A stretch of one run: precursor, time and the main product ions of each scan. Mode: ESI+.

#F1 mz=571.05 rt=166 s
**5-25%** 315.077 331.044 353.025 362.021 512.036 515.033 515.039 519.026 519.032 519.042 520.028 520.527 527.005 527.517 530.029 531.012 534.008 534.015 538.006
**25-100%** 361.020 520.021 527.014

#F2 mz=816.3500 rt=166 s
**5-25%** 315.077 361.020 361.025 661.083 661.090 670.068 670.076 670.083 683.054 683.065 692.050 692.058 700.055 707.022 713.033 713.044
**25-100%** 647.091 647.098 669.077 685.044 691.057 699.052

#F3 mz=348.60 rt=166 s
**5-25%** 127.999 203.972 253.033 253.038 289.020 289.025 291.019 291.024 343.023
**25-100%** 163.051 181.064 207.043 225.056 251.032 269.036 269.043 281.031 287.054 331.044 331.049 337.061 339.038

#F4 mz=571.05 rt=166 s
**5-25%** 315.075 331.044 339.038 353.025 512.039 515.033 515.042 519.029 519.036 526.025 527.517 527.523 530.025 531.008 531.018 534.008 534.015 538.006 545.988
**25-100%** 361.020 520.021 527.017

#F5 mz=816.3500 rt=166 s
**5-25%** 315.077 361.017 361.022 648.095 661.083 670.076 683.057 683.065 683.072 686.044 692.054 700.047 700.055 707.018 707.025 713.033 713.044
**25-100%** 647.091 669.073 685.040 691.061 699.044

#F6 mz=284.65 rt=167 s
**0-5%** 104.069 133.067 161.062 247.090
**5-25%** 56.049 60.044 74.059 88.038 102.054
**25-100%** 86.059 114.054 132.067 160.061 160.064 160.070

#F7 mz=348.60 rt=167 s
**5-25%** 124.006 128.001 183.042 203.972 204.022 289.018 289.022 291.019 343.028
**25-100%** 163.053 181.062 207.043 225.053 251.032 253.035 269.043 281.033 287.054 331.046 337.061 339.038 343.023

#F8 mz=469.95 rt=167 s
**5-25%** 160.061 287.054 315.060 315.067 331.044 339.035 361.999 368.999 390.967 390.975 396.994 422.990 429.956 450.980
**25-100%** 317.056 353.025 355.000 355.006 361.020 368.991 375.005 466.960

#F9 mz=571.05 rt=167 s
**5-25%** 315.077 331.041 339.038 353.022 515.039 519.531 520.521 520.530 527.517 527.523 530.022 531.008 531.015 534.008 534.018 537.999
**25-100%** 361.020 519.023 519.029 520.021 520.027 527.017

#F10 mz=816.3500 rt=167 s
**5-25%** 315.080 361.020 648.087 648.098 670.072 670.079 670.086 683.064 686.047 692.046 700.043 700.054 705.033 707.021 713.033 713.040
**25-100%** 647.094 661.082 669.073 685.040 691.053 699.044

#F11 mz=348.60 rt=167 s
**5-25%** 124.006 127.999 203.972 253.038 269.031 291.019 291.024 343.023
**25-100%** 163.051 181.062 207.043 225.053 251.030 251.034 253.033 269.043 281.033 287.052 289.020 331.044 337.058 339.035

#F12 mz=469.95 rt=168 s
**5-25%** 160.057 160.061 287.057 315.065 315.070 331.041 339.038 361.004 368.994 390.972 390.980 429.951 466.975
**25-100%** 317.054 353.025 355.000 361.014 368.988 375.002 375.007 466.953 466.960

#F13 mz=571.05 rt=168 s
**5-25%** 315.067 315.075 331.036 331.041 331.049 339.035 353.025 512.032 515.026 515.042 527.514 527.520 530.015 531.015 534.011
**25-100%** 361.020 515.035 519.023 519.029 520.018 520.024 527.014

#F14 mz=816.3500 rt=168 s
**5-25%** 315.075 315.080 361.020 648.094 670.072 683.057 683.064 686.047 691.072 692.046 700.036 700.047 705.037 707.021 713.033
**25-100%** 647.090 661.075 669.069 685.040 691.057 699.037 699.044

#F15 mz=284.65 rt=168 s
**0-5%** 161.061 161.064
**5-25%** 56.049 60.044 74.059 88.039 102.054 104.069 133.068 160.081 247.093
**25-100%** 86.059 114.054 132.067 160.063 160.070

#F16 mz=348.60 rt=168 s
**5-25%** 124.006 128.001 137.037 203.970 289.013 289.023 291.017 291.024
**25-100%** 163.053 181.063 207.041 225.054 251.030 253.034 269.043 281.033 287.052 289.018 331.044 337.059 339.036 343.026

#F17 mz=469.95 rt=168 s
**5-25%** 160.059 293.097 315.063 315.070 331.047 339.036 362.000 390.970 390.981 429.957
**25-100%** 317.052 317.057 317.062 353.025 355.001 355.006 361.018 368.989 375.003 375.011 466.954 466.960

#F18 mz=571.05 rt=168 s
**5-25%** 315.068 315.073 315.080 339.041 353.025 512.027 520.525 523.026 527.511 527.521 530.023 531.019 538.007
**25-100%** 331.042 361.018 512.033 515.036 519.027 519.033 520.016 527.018 531.009

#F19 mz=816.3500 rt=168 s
**5-25%** 361.018 648.095 648.102 670.069 670.080 683.062 686.041 686.048 692.059 700.044 707.015 707.022 707.030 713.034
**25-100%** 315.078 647.095 661.083 669.070 669.078 685.041 691.054 699.042

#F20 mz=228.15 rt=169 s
**5-25%** 74.058 81.994 84.958 86.058 96.011 112.922 114.052 116.069 125.982 125.985 125.988 164.005 176.882 203.974
**25-100%** 56.049 56.964 98.974 102.052 132.064 139.999 160.059 185.000

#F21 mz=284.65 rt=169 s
**0-5%** 161.063
**5-25%** 56.049 60.044 74.059 88.039 102.054 104.069 133.068 160.079 247.091
**25-100%** 86.059 114.054 132.067 132.077 160.063 160.068 160.072

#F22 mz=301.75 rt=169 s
**0-5%** 102.054 115.056 162.064
**5-25%** 56.049 60.043 74.059 86.059 88.039 114.054
**25-100%** 132.065 133.068 160.059 161.063

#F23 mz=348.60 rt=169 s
**5-25%** 124.004 151.051
**25-100%** 128.001 163.053 181.063 203.974 207.043 225.054 251.032 253.034 269.043 281.033 287.052 289.016 289.021 291.019 291.024 331.044 337.059 337.064 339.039 343.023

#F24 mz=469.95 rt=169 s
**5-25%** 160.059 271.050 315.068 331.044 331.049 339.039 353.038 361.997 390.970 390.976 429.951 450.981 466.973
**25-100%** 317.054 317.059 353.025 355.001 361.018 368.989 368.994 375.005 466.957

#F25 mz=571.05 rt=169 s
**5-25%** 315.073 331.039 339.031 339.039 353.023 353.028 512.039 520.521 531.012
**25-100%** 331.044 361.018 512.033 515.030 515.043 519.027 520.016 520.025 527.015 527.518 527.524 531.006 534.012

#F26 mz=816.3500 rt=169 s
**5-25%** 315.078 648.088 648.099 648.110 670.069 670.077 670.084 671.058 677.065 683.062 686.037 686.044 707.026 713.030 713.038
**25-100%** 647.095 661.080 669.074 685.041 691.054 691.062 699.038

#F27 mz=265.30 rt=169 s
**5-25%** 84.960 114.054 205.978 220.866 257.072
**25-100%** 56.965 84.957 132.064 139.999 160.059 176.880 176.884 184.998 194.908 194.912 195.980 195.984 195.987 203.972 205.982 219.978 220.874

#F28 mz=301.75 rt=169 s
**0-5%** 102.054 115.056 162.065
**5-25%** 56.049 60.043 74.059 86.059 88.039 114.054
**25-100%** 132.064 133.068 160.059 161.063

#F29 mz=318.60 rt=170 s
**0-5%** 154.009 271.051
**5-25%** 213.045 239.060 239.065 316.050 316.055 316.070 316.078 317.070
**25-100%** 182.041 257.074 315.083 315.095

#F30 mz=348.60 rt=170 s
**5-25%** 124.004 127.999 183.044 195.043 203.972 243.064 279.053 289.021 291.022 343.023
**25-100%** 163.052 181.063 207.043 225.054 251.032 253.036 269.043 281.031 287.055 331.044 337.056 339.036

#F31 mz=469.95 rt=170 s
**5-25%** 160.056 160.059 271.051 293.095 315.068 315.075 331.044 331.049 339.036 359.030 362.000 368.994 450.990
**25-100%** 317.055 317.062 353.025 355.001 361.018 368.989 375.006 375.011 466.957

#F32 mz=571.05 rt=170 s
**25-100%** 315.065 315.073 331.044 331.055 339.039 361.020 512.036 515.033 515.040 519.027 519.033 520.019 520.025 520.038 520.522 527.012 527.018 527.028 527.511 527.521 531.012 531.019

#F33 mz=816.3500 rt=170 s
**5-25%** 293.097 315.078 315.083 648.095 670.077 671.058 671.066 677.065 683.058 683.069 686.037 686.048 693.042 707.019 707.026 713.034
**25-100%** 647.095 661.080 669.078 685.041 691.055 699.042

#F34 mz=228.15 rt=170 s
**5-25%** 56.964 60.043 74.058 81.994 84.959 86.059 88.036 88.039 98.974 112.920 114.054 116.067 116.070 125.985 136.922 139.999 176.880
**25-100%** 56.049 102.054 132.064 160.059 185.000

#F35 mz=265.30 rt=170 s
**5-25%** 195.987
**25-100%** 98.973 132.064 132.067 132.070 160.054 160.057 160.061 176.880 176.886 184.994 185.000 192.875 194.908 195.982 203.972 203.978 205.982 219.982 220.870 220.874 257.072

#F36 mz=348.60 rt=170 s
**5-25%** 124.006 127.999 195.043 203.972 291.017 291.024 343.021
**25-100%** 163.053 181.065 207.043 225.052 251.032 253.036 269.043 281.031 287.053 287.057 289.018 289.023 331.044 337.059 339.036

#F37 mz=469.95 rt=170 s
**5-25%** 160.059 271.048 287.050 293.097 315.065 315.070 331.044 339.028 339.036 339.044 354.026 361.997 450.984
**25-100%** 317.052 353.025 355.001 361.018 368.992 375.003 375.008 466.957 466.967

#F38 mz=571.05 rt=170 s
**5-25%** 317.055 339.036 339.041 531.006 531.012
**25-100%** 315.070 331.042 361.018 512.030 512.036 513.022 515.027 515.036 519.017 519.027 520.022 520.518 520.525 527.012 527.018 527.515 527.521

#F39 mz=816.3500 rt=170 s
**5-25%** 315.080 648.099 655.087 670.066 670.077 671.051 671.058 677.065 677.072 683.051 683.062 686.045 691.040 691.047 691.055 707.015 707.023
**25-100%** 647.095 661.080 669.078 685.041 699.046

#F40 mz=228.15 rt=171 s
**5-25%** 56.964 74.058 81.996 84.960 86.057 86.059 88.037 98.974 114.052 116.069 125.985 136.920 139.998 176.882 185.964
**25-100%** 56.049 102.054 132.062 140.001 160.059 160.065 184.998

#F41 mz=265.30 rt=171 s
**5-25%** 114.054 173.961 185.004 192.875 194.914 219.982 220.874
**25-100%** 56.965 84.958 98.974 132.064 160.059 160.065 176.884 185.000 194.902 194.908 195.983 203.970 203.974 205.982 205.986

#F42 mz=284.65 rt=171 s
**5-25%** 56.049 60.044 102.054 104.069 133.067 161.063 247.091
**25-100%** 74.059 86.059 88.038 114.054 132.069 160.063 160.068

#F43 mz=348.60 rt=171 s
**5-25%** 124.006 128.001 195.041 203.974 243.064 269.023 343.021 343.026
**25-100%** 163.053 181.061 207.043 225.052 251.032 253.036 269.043 281.033 287.055 289.020 291.019 331.049 337.061 339.036

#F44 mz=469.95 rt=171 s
**5-25%** 160.057 271.048 315.063 315.068 331.039 331.044 339.036 361.997 368.986 368.997 375.016
**25-100%** 317.054 353.023 353.028 354.998 355.004 361.012 361.020 368.992 375.011 466.954 466.960

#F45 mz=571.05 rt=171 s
**25-100%** 315.065 315.075 331.042 339.039 361.018 512.027 512.033 513.022 513.031 515.030 515.036 515.043 519.023 519.033 520.022 520.028 520.035 520.521 527.012 527.018 527.518 531.009

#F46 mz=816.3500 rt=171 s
**5-25%** 315.078 648.099 648.106 655.083 655.091 670.073 670.084 671.062 677.065 683.051 683.062 683.069 686.044 691.054 699.034 707.022
**25-100%** 647.095 661.080 669.074 685.041 685.048 699.045

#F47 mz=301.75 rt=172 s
**0-5%** 115.056 162.064
**5-25%** 56.049 60.043 74.059 86.059 88.038 102.054 114.054
**25-100%** 132.064 133.067 160.059 161.063

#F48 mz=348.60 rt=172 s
**5-25%** 124.004 128.001 137.035 203.974 243.062 269.029 289.016 291.022
**25-100%** 163.053 181.065 207.043 225.054 251.030 253.038 269.041 281.031 287.055 289.020 331.044 337.061 339.039 343.023

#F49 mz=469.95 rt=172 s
**5-25%** 160.057 271.043 271.048 293.090 293.095 293.099 315.065 315.075 331.044 339.036 354.026 361.995 362.003 368.986 368.992
**25-100%** 317.052 353.025 354.993 355.004 361.018 375.008 466.960

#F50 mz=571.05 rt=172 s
**5-25%** 317.054 317.059 339.033 519.014 520.518
**25-100%** 315.068 315.073 331.044 339.039 361.020 361.026 512.030 513.028 515.033 515.043 519.030 520.022 520.528 527.015 527.511 527.518 531.009

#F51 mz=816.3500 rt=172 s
**5-25%** 315.078 648.092 648.099 655.080 655.091 670.069 677.061 677.068 683.058 683.065 686.041 691.047 691.054 699.038 699.045 707.019 707.026
**25-100%** 647.091 661.080 669.067 669.074 685.041

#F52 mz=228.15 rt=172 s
**5-25%** 56.964 60.043 74.058 74.060 81.996 84.960 86.058 88.038 98.973 114.052 116.069 125.984 132.993 136.917 140.001 164.986 203.970
**25-100%** 56.049 102.054 132.064 160.059 184.998

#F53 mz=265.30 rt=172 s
**5-25%** 56.965 86.059 98.973 98.976 175.974 176.890 195.979 220.872
**25-100%** 84.958 132.064 132.067 139.998 160.059 160.063 176.882 184.998 185.004 194.906 194.910 203.968 203.972 205.982

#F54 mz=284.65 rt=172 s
**5-25%** 56.049 60.044 102.054 104.069 133.066 161.062 247.091
**25-100%** 74.059 86.059 88.038 114.054 132.069 160.063 160.073

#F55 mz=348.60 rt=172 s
**5-25%** 124.004 127.999 203.974 243.064 269.027 289.020 291.019 291.026 343.021 343.026
**25-100%** 163.052 181.063 207.043 225.052 251.034 253.036 269.041 281.031 287.052 331.044 337.059 339.036

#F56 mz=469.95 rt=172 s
**5-25%** 160.059 271.048 293.092 293.099 315.063 315.070 331.044 339.033 339.038 350.019 361.997 368.989 368.997
**25-100%** 317.054 353.025 355.001 355.006 361.018 375.005 466.948 466.957 466.963

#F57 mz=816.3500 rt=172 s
**5-25%** 315.080 648.095 648.102 655.087 661.080 661.087 670.069 670.076 671.051 677.065 677.076 683.054 683.062 686.041 686.048 691.058 699.038 699.045 707.022
**25-100%** 647.095 669.074 685.044

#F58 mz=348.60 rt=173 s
**5-25%** 124.006 128.001 203.974 243.064 291.019 314.019 343.021 343.028
**25-100%** 163.053 181.063 207.043 225.054 251.030 251.034 253.036 269.043 281.031 287.055 289.020 331.049 337.061 339.041

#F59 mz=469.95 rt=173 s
**5-25%** 160.057 271.050 293.097 315.065 315.070 318.058 331.039 331.049 339.033 339.038 354.026 361.018 368.983 368.991 450.987 466.972
**25-100%** 317.054 353.025 355.001 361.023 375.008 466.960

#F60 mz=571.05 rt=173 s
**25-100%** 315.063 315.070 315.078 317.057 331.042 331.049 339.036 361.010 361.018 361.026 512.033 513.028 515.036 519.027 519.033 520.025 520.524 527.011 527.021 527.028 527.518 531.009

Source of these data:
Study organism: Water
Method: in-house method, reversed-phase LC-HRMS
Material: river water passive sampler extract
Keywords: Network
